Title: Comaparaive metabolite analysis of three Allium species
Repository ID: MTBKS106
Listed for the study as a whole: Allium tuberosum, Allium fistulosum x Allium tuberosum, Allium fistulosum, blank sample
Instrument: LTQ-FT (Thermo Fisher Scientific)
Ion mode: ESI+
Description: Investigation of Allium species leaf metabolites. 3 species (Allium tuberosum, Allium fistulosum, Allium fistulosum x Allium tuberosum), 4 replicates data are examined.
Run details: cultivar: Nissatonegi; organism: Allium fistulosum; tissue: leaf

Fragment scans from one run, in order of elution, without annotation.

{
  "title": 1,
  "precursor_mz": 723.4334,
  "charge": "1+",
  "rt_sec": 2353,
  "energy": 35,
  "masses": [253.2187, 579.2853, 271.1473, 415.2509, 577.3057, 397.3366, 433.2190, 379.3838, 417.1845, 399.2984, 255.1670, 251.2468, 705.3456, 283.2864, 543.3273, 381.2610, 561.3487, 313.2094],
  "heights": [100, 61, 51, 26, 24, 16, 14, 10, 8, 8, 8, 7, 6, 5, 4, 4, 4, 3]
}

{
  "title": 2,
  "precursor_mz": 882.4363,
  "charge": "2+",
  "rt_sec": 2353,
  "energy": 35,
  "masses": [800.0740, 1100.0581, 808.8533, 1101.1543, 1616.5271, 1055.2083, 397.3318, 1617.5463, 709.3935, 1366.8584, 735.9228, 909.0594, 601.7930, 844.2914, 727.1201, 763.0633, 807.2661, 791.0244],
  "heights": [100, 36, 36, 29, 28, 23, 21, 19, 18, 17, 17, 15, 13, 13, 11, 11, 10, 10]
}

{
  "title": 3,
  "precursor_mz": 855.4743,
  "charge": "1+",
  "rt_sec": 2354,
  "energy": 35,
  "masses": [837.4552, 826.8146, 810.9965, 633.0381, 590.3571, 735.5960, 840.8448, 415.4457, 732.9700, 721.0010, 781.4371, 362.2932, 749.8747, 565.0178, 271.1255, 618.0076, 745.6583, 695.2036],
  "heights": [100, 38, 37, 33, 33, 32, 29, 24, 23, 22, 22, 22, 20, 19, 19, 17, 16, 16]
}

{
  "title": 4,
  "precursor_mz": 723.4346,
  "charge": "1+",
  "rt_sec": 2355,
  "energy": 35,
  "masses": [253.2954, 579.3151, 271.1886, 415.2227, 397.3002, 577.2309, 433.1841, 379.3422, 255.2540, 399.3196, 251.2560, 417.2369, 561.3146, 283.3134, 704.8687, 313.2725, 705.5447, 269.1372],
  "heights": [100, 75, 57, 33, 26, 24, 19, 11, 9, 9, 6, 6, 5, 5, 5, 4, 3, 3]
}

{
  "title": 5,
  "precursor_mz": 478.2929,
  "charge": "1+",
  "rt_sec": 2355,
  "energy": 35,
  "masses": [337.2996, 460.2865],
  "heights": [100, 3]
}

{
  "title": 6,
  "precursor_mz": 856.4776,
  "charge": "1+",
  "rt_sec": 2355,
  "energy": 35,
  "masses": [814.3013, 774.5499, 837.6364, 409.3525, 838.5279, 803.2388, 682.8240, 322.1966, 687.8663, 508.4233, 828.8041, 810.3588, 815.2777, 826.0407, 803.9937, 839.6813, 795.2435, 539.5644],
  "heights": [100, 87, 65, 58, 44, 43, 37, 36, 28, 27, 26, 26, 26, 23, 18, 17, 16, 15]
}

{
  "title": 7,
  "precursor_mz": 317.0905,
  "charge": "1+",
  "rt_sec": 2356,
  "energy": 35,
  "masses": [298.2126, 299.3067, 261.1324, 270.9278, 280.2412, 273.0401, 131.1410, 289.0586, 262.2010, 274.0920, 284.1665, 230.9586, 234.1215, 226.9029, 203.0226, 303.3196, 287.2992, 237.0632],
  "heights": [100, 43, 32, 26, 23, 22, 20, 17, 16, 15, 14, 14, 14, 12, 11, 10, 10, 8]
}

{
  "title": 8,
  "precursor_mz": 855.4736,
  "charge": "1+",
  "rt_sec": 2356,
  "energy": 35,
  "masses": [836.7615, 837.4661, 632.9246, 811.0303, 724.7250, 813.6159, 631.1145, 720.1849, 826.8504, 833.1568, 814.2162, 577.9944, 478.0930, 839.8256, 780.3030, 739.0886, 583.3613, 782.4279],
  "heights": [100, 84, 43, 25, 22, 21, 21, 21, 16, 14, 13, 13, 13, 12, 12, 12, 11, 11]
}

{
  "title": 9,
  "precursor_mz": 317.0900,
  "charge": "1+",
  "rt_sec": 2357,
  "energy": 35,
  "masses": [298.2614, 260.9102, 287.0682, 299.1749, 226.9885, 275.3085, 253.0737, 290.0456, 295.9507, 265.0149, 238.1628, 273.0489, 274.0974, 260.0458, 270.9622, 270.0551, 205.2592, 159.0958],
  "heights": [100, 93, 48, 45, 36, 36, 27, 26, 26, 24, 24, 22, 20, 18, 17, 17, 16, 14]
}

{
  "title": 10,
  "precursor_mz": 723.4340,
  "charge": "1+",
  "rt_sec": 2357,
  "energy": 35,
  "masses": [253.1721, 579.3333, 271.2563, 415.1674, 397.3072, 577.2949, 433.1379, 399.3041, 255.2769, 705.3793, 704.6084, 283.2471, 417.2074, 251.2758, 269.2341, 559.4318, 575.3221, 225.2748],
  "heights": [100, 70, 58, 26, 21, 21, 15, 12, 8, 7, 6, 5, 5, 4, 3, 3, 3, 3]
}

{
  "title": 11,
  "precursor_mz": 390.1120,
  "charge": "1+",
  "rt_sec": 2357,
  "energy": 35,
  "masses": [308.0029, 372.3031, 371.3703, 349.0089, 375.0387, 373.2738, 344.1486, 346.2775, 231.9367, 368.9296, 259.0518, 229.2195, 380.8607, 331.8536, 367.7871, 376.1995, 178.1324, 358.7398],
  "heights": [100, 73, 69, 44, 36, 28, 18, 17, 15, 14, 14, 13, 12, 12, 12, 10, 10, 10]
}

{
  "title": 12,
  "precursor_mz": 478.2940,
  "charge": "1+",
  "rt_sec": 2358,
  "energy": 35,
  "masses": [337.3005, 460.2379],
  "heights": [100, 3]
}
